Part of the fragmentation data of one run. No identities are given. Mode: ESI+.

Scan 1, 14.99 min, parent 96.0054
77.003 ... 45
77.999 ... 202
81.938 ... 33
86.006 ... 194
87.004 ... 999
90.947 ... 64
94.011 ... 33
96.009 ... 403

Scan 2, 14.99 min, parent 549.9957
115.961 ... 120
133.969 ... 65
482.989 ... 47
509.003 ... 71
517.991 ... 61
518.493 ... 83
518.791 ... 44
525.993 ... 72
526.511 ... 42
526.780 ... 49
526.994 ... 959
527.495 ... 335
527.992 ... 49
529.991 ... 51
536.980 ... 41
537.997 ... 49
538.498 ... 999
538.994 ... 310
539.505 ... 57
540.001 ... 114
540.501 ... 47
545.960 ... 54

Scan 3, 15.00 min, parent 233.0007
84.959 ... 430
90.947 ... 361
112.971 ... 163
113.962 ... 242
114.971 ... 178
132.959 ... 356
145.016 ... 158
148.984 ... 153
155.972 ... 257
162.965 ... 168
164.981 ... 742
168.943 ... 163
168.976 ... 173
174.893 ... 228
180.812 ... 267
185.960 ... 173
190.984 ... 331
192.976 ... 999
208.945 ... 242
209.968 ... 163
212.945 ... 168
214.869 ... 173

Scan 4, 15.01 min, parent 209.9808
84.959 ... 999
85.964 ... 129
88.955 ... 138
115.955 ... 129
125.986 ... 792
130.085 ... 124
131.001 ... 138
143.996 ... 120
145.967 ... 239
150.064 ... 143
151.036 ... 161
151.069 ... 143
152.900 ... 129
153.024 ... 184
155.968 ... 124
166.978 ... 152
167.970 ... 134
168.923 ... 120
184.945 ... 152
191.937 ... 180
200.942 ... 143
207.970 ... 143

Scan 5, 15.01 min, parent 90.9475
77.998 ... 157
81.938 ... 32
82.996 ... 46
87.004 ... 999
90.947 ... 113

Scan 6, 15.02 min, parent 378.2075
142.964 ... 61
151.900 ... 51
164.997 ... 63
165.031 ... 51
189.891 ... 52
190.870 ... 59
208.884 ... 70
292.899 ... 63
302.949 ... 52
305.832 ... 65
334.845 ... 54
335.161 ... 557
336.170 ... 194
337.181 ... 391
338.008 ... 51
339.180 ... 56
350.168 ... 72
350.881 ... 68
355.189 ... 999
356.191 ... 110
364.820 ... 70
375.219 ... 70

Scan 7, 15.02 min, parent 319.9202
127.864 ... 347
132.959 ... 120
177.863 ... 206
180.888 ... 188
188.894 ... 129
190.870 ... 258
198.897 ... 138
200.854 ... 111
200.878 ... 120
204.862 ... 188
231.879 ... 230
235.865 ... 160
247.897 ... 111
249.887 ... 249
252.045 ... 111
254.847 ... 160
256.887 ... 166
267.895 ... 999
277.877 ... 197
278.883 ... 138
290.912 ... 347
295.888 ... 605

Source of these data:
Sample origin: Mus musculus
Instrument: maXis
Preparation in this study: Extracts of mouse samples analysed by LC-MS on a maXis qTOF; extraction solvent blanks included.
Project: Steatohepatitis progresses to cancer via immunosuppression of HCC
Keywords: HCC, NAFLD, NASH
